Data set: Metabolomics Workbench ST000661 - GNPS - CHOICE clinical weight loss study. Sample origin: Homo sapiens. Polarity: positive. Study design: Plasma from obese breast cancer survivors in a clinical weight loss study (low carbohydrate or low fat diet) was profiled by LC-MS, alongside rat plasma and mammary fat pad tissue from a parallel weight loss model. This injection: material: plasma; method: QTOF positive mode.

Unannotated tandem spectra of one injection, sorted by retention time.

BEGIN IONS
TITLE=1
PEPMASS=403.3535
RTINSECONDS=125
81.0699 6
95.0887 19
116.9697 55
123.1157 37
125.0925 22
125.1059 15
149.0236 24
149.1304 24
171.1202 17
195.0431 109
209.0576 32
209.0789 106
304.2057 23
311.2443 35
319.2702 60
343.0745 12
362.0047 13
403.3578 999
END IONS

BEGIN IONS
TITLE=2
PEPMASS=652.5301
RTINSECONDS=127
59.0642 45
184.0744 999
185.0705 85
186.0727 74
186.0813 21
195.0371 22
592.1706 38
635.3796 118
652.5215 458
END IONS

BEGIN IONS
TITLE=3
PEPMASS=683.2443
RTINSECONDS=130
116.9687 105
195.0358 999
683.2432 722
END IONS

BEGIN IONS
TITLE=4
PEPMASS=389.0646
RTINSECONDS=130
116.9684 385
134.9782 37
152.9892 22
195.0360 999
371.0536 184
389.0643 57
END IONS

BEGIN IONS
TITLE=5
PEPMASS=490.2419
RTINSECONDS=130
117.0087 28
129.0086 22
147.0206 209
148.0244 72
165.0305 21
176.0152 25
195.0364 42
241.0633 26
242.0627 20
321.0305 377
322.0314 403
377.0923 544
378.0949 999
433.1570 68
434.1592 375
END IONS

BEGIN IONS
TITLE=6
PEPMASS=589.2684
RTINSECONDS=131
101.0720 44
140.9882 23
195.0382 27
201.0449 472
219.0562 30
395.0724 999
395.7373 30
427.0102 24
507.1968 58
507.2405 29
509.0276 26
529.0915 50
529.2087 35
571.1625 37
589.2615 28
END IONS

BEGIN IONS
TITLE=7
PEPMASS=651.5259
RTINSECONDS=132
59.0631 62
184.0731 999
185.0763 203
457.3022 31
457.3308 51
531.3868 33
607.3901 219
607.4304 35
649.3915 36
651.5333 549
END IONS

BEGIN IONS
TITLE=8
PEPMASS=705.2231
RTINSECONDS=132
217.0181 311
448.9990 173
455.1368 198
511.1997 980
705.2271 999
END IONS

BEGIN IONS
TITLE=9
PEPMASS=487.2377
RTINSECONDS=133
146.8724 99
217.0950 22
217.1037 22
232.9852 276
235.1119 65
281.0712 101
324.9082 288
342.9112 22
427.0109 999
445.0205 134
487.2361 250
END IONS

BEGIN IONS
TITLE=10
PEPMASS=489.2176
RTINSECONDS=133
146.8741 46
147.0233 144
232.9824 300
241.0643 23
294.9920 206
321.0003 20
321.0280 270
377.0902 976
429.0021 23
433.1517 277
433.1851 23
489.2229 999
END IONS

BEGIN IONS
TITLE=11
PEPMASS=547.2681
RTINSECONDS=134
59.0643 107
86.0989 27
146.8734 27
146.9821 280
148.8919 39
232.9844 197
250.9899 38
324.9074 90
341.3047 90
342.3078 275
427.0129 631
443.3222 38
445.0252 102
487.0329 233
487.2152 63
487.2789 204
487.3078 64
487.3283 35
488.2826 901
489.2227 353
511.2050 85
547.2675 999
END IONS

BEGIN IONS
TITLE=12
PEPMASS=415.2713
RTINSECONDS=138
295.1928 999
296.1971 66
303.0846 101
313.2009 216
355.1125 55
355.2278 109
END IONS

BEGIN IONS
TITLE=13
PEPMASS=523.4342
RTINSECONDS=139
108.9461 122
184.0722 474
185.0819 158
207.1578 84
295.1901 772
427.0096 361
463.1693 125
469.4014 378
487.4052 643
505.4163 982
523.4408 999
END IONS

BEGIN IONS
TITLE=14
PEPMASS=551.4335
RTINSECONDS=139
184.0740 470
185.0751 32
232.9831 181
253.2219 75
295.1922 999
295.2177 41
313.2031 126
479.4251 207
491.1979 157
491.2298 615
510.1908 401
551.4335 865
END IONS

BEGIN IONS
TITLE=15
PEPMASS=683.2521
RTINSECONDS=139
195.0387 26
232.9813 92
324.9007 138
324.9125 48
342.9084 45
412.2141 39
427.0107 999
445.0226 231
489.3566 21
554.8406 44
683.2536 879
END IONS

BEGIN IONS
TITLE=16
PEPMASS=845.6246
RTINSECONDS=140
184.0727 69
651.3872 13
651.4178 26
651.4448 284
785.4039 136
785.4366 65
845.6167 999
END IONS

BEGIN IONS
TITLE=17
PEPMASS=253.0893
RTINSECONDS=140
59.0632 406
88.9388 33
114.9505 45
116.9679 819
118.9895 21
134.9790 45
152.9889 36
195.0365 999
253.0901 92
END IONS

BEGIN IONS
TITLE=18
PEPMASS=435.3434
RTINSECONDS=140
84.0817 74
165.0295 35
183.0421 164
195.0385 338
417.3557 55
435.3477 999
END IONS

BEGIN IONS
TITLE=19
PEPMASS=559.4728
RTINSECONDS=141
59.0626 17
81.0721 7
279.2413 25
305.2535 38
506.4340 50
523.4595 101
541.4724 102
557.7108 35
559.4765 999
END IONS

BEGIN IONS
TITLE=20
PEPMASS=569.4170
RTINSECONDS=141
104.1086 10
195.0389 8
376.3379 22
466.2421 191
495.3137 50
509.2378 38
509.3285 64
511.3441 38
524.3525 26
527.1341 52
533.4636 78
569.4183 999
END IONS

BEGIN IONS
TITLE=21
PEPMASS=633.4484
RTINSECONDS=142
184.0670 43
195.0320 13
299.1061 25
299.1351 104
299.1598 8
427.1413 29
459.3043 31
498.1369 21
498.1612 106
524.3735 11
536.3565 70
548.3544 56
555.1403 11
560.1470 11
571.1661 125
580.0805 23
616.1673 35
631.3177 48
633.4430 999
END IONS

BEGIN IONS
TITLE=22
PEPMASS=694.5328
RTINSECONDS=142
184.0706 74
253.2497 50
307.2679 22
407.2549 41
500.1806 31
526.3829 38
546.3430 48
579.5344 999
579.5724 69
634.3145 34
634.4417 169
636.4763 152
653.3448 31
677.4780 43
694.5410 173
END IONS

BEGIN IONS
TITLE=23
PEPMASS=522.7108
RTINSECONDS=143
86.0977 74
104.1099 361
134.1066 26
184.0725 998
406.3735 92
468.3993 99
504.3479 512
504.4124 999
END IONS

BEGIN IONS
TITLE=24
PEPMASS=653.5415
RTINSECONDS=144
59.0644 223
104.1078 41
184.0719 69
186.0787 18
217.0173 25
459.3543 99
488.2899 29
507.2928 39
524.3854 49
546.3483 70
547.3695 40
580.2331 41
609.3189 21
635.3192 22
636.2908 65
636.3173 43
653.5463 999
END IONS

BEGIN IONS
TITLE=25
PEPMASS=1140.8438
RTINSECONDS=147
487.2805 50
546.3531 999
547.3577 21
1140.8402 721
END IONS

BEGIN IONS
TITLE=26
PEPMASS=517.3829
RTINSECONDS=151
116.9681 6
148.8876 21
195.0383 83
232.9834 105
235.0766 13
235.0914 61
237.1447 78
239.1602 94
303.2245 35
321.2343 76
499.3589 51
517.3896 999
END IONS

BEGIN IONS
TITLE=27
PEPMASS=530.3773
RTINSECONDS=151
131.0110 67
471.2909 635
489.1793 259
489.3239 999
512.3729 530
530.3729 337
END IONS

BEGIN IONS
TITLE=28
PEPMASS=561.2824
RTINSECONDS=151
59.0648 243
59.0884 20
459.2222 171
501.2441 30
520.2708 121
561.2850 999
END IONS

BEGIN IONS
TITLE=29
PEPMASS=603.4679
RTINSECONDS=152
321.2108 999
339.2230 92
603.4611 596
END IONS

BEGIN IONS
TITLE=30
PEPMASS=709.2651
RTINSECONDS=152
232.9780 60
321.2115 55
324.9008 41
324.9120 106
342.9049 23
427.0147 999
445.0178 108
709.2669 824
END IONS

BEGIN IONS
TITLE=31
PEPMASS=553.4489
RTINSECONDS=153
59.0607 115
59.0693 576
59.0791 115
104.1114 612
167.0691 194
493.3041 999
END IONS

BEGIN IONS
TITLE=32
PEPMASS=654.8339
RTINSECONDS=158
337.0247 58
393.0867 37
469.1167 31
525.1799 142
581.2433 493
582.2447 87
637.3058 999
638.3089 231
END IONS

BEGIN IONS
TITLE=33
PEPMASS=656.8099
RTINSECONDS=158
337.0218 64
393.0847 36
394.0883 31
469.1252 37
525.1808 86
526.1864 27
527.1904 66
581.2430 309
582.2404 75
583.2484 254
637.3059 598
638.3058 70
639.3122 999
648.2968 79
654.3355 87
656.8098 114
END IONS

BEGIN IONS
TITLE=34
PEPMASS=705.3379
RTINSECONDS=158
69.0480 350
184.0822 38
644.3170 95
645.3149 71
663.3163 96
664.2693 72
705.3408 999
END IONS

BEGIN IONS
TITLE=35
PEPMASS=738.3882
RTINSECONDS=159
102.0914 69
102.1045 24
102.1258 33
469.1062 31
525.1827 134
581.2427 353
635.2493 36
637.3056 679
659.2993 93
708.3120 19
720.2969 68
736.2546 20
738.3940 999
END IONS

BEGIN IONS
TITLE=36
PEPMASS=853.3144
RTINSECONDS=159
217.0177 327
659.2861 588
793.2332 14
793.2669 14
853.3149 999
END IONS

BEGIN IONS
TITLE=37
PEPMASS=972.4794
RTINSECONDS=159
525.1784 21
581.2431 154
637.3049 999
654.3299 272
972.4824 210
END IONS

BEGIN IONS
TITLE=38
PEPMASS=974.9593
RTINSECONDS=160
581.2408 144
637.3037 999
638.3044 52
639.3183 42
654.3334 146
659.2841 730
966.4568 68
974.9526 836
END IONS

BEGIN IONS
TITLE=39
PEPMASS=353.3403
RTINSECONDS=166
95.0860 32
109.1023 44
116.9687 78
123.1189 36
127.0897 74
137.1292 30
146.8728 204
148.8890 291
163.1490 36
195.0360 144
232.2508 36
232.9838 999
250.9964 170
251.1466 44
270.1113 46
271.1271 69
293.0042 688
293.0399 104
293.0865 48
311.0142 49
335.1852 51
353.3389 505
END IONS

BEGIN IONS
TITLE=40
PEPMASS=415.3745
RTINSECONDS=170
69.0761 53
83.0888 58
125.1367 125
149.1382 52
155.1230 106
221.1122 95
243.0589 133
256.9665 170
281.2409 214
282.2523 71
295.1912 237
301.1649 74
303.0861 999
311.0265 75
336.9734 78
355.1030 541
397.3434 85
END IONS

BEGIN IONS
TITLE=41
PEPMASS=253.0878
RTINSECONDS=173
59.0647 403
88.9386 45
114.9529 34
116.9688 861
134.9809 65
152.9898 45
195.0362 999
253.0891 106
END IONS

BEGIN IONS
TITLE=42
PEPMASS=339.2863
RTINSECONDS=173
69.0761 54
93.0697 63
98.9777 158
114.9578 46
116.9681 242
158.9973 27
219.0179 352
238.1209 133
256.9638 999
265.2555 106
279.0401 241
297.2344 75
320.9854 116
339.2860 398
END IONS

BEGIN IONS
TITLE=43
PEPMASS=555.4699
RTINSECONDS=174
59.0596 22
59.0633 36
195.0422 39
372.0947 55
481.2095 124
555.4626 999
END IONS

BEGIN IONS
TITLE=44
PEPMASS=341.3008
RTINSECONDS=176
81.0719 119
97.1044 174
119.0882 193
165.0768 57
214.9563 323
245.2311 207
281.2453 999
341.2995 244
END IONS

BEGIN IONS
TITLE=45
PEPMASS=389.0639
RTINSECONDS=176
116.9682 377
134.9787 55
152.9899 23
195.0359 999
329.0043 24
371.0544 183
389.0643 38
END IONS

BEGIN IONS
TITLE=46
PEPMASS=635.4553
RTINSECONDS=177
195.0390 6
337.2068 62
355.2158 184
355.2315 27
355.2519 9
373.2342 27
531.1510 21
566.2108 22
575.1339 44
575.3470 44
635.4581 999
END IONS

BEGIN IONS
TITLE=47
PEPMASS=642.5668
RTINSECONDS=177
221.2465 109
245.2245 115
281.2478 123
281.2575 327
299.2579 183
317.2625 217
317.2785 130
362.2331 46
589.4642 237
642.5619 999
END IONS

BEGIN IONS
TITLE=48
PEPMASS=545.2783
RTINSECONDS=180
144.9483 23
165.0330 69
183.0424 236
229.0017 406
361.0940 45
379.0996 27
379.1171 55
435.1705 999
545.2792 420
END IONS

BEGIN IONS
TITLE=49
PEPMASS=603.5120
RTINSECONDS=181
59.0619 52
59.0666 28
59.0736 11
183.0423 27
195.0340 9
221.1760 19
229.0065 48
229.0154 10
323.2784 314
323.3013 31
409.3138 66
435.1750 204
543.3656 38
545.2810 31
603.5143 999
END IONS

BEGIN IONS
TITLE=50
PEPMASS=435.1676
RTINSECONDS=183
116.9690 372
195.0349 999
196.0410 39
216.9410 123
228.9956 84
314.9815 585
379.1109 163
435.1651 484
END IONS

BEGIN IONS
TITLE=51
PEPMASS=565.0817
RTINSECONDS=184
116.9685 51
195.0361 312
268.9512 35
295.0021 23
310.9971 67
329.0065 150
353.0459 40
371.0544 999
565.0841 71
END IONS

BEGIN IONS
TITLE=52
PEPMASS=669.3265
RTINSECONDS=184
116.9663 39
195.0332 353
355.8769 204
369.1815 647
371.0496 278
440.9785 303
441.9669 76
441.9900 999
613.2708 358
616.1740 269
617.9884 359
618.0126 269
633.1741 91
635.0106 455
636.0216 682
669.3347 591
END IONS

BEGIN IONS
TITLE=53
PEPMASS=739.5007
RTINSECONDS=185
195.0340 69
196.0410 11
217.0335 16
219.1761 32
229.0110 12
303.1688 54
435.1668 50
521.3339 18
545.4283 76
646.4293 20
679.4186 63
739.4986 999
END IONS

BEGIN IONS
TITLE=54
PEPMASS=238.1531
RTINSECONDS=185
57.0727 24
84.0837 134
88.9356 59
88.9459 30
89.9417 52
95.0257 46
112.0537 50
116.9682 998
117.9703 681
134.9781 211
135.9840 74
152.9885 68
154.0950 39
155.0812 74
195.0358 561
196.0404 999
196.1110 232
196.1525 44
238.1550 499
END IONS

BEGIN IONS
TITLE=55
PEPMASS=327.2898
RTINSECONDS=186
59.0644 101
71.0863 25
98.9822 91
98.9867 15
133.1001 67
141.0650 17
151.0571 18
152.0595 176
155.0817 73
168.0513 57
226.0793 22
233.0384 89
250.9978 46
251.0436 70
253.2466 47
267.1688 96
327.2856 999
END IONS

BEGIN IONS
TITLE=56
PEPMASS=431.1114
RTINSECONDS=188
116.9683 228
134.9785 38
195.0356 677
237.0830 999
431.1163 125
END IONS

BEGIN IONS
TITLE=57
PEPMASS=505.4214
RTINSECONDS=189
159.0208 68
195.0359 330
197.0583 683
229.0958 82
243.0188 316
309.2122 428
310.2173 238
311.1746 143
311.2057 716
313.2009 48
404.3663 54
445.2770 999
449.1772 301
449.2005 702
464.2520 175
487.4167 60
END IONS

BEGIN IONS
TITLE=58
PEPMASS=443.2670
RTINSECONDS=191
309.2092 966
323.2246 81
327.2205 109
341.2400 42
365.2338 29
383.2440 143
383.2568 30
443.2701 999
END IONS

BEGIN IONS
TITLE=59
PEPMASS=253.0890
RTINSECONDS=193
59.0641 466
88.9381 39
114.9524 72
116.9686 891
134.9793 68
152.9884 25
195.0358 999
253.0881 118
END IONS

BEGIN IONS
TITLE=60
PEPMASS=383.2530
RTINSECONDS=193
217.0177 26
309.2154 21
323.2260 999
324.2296 95
341.2329 112
341.2473 22
383.2553 236
END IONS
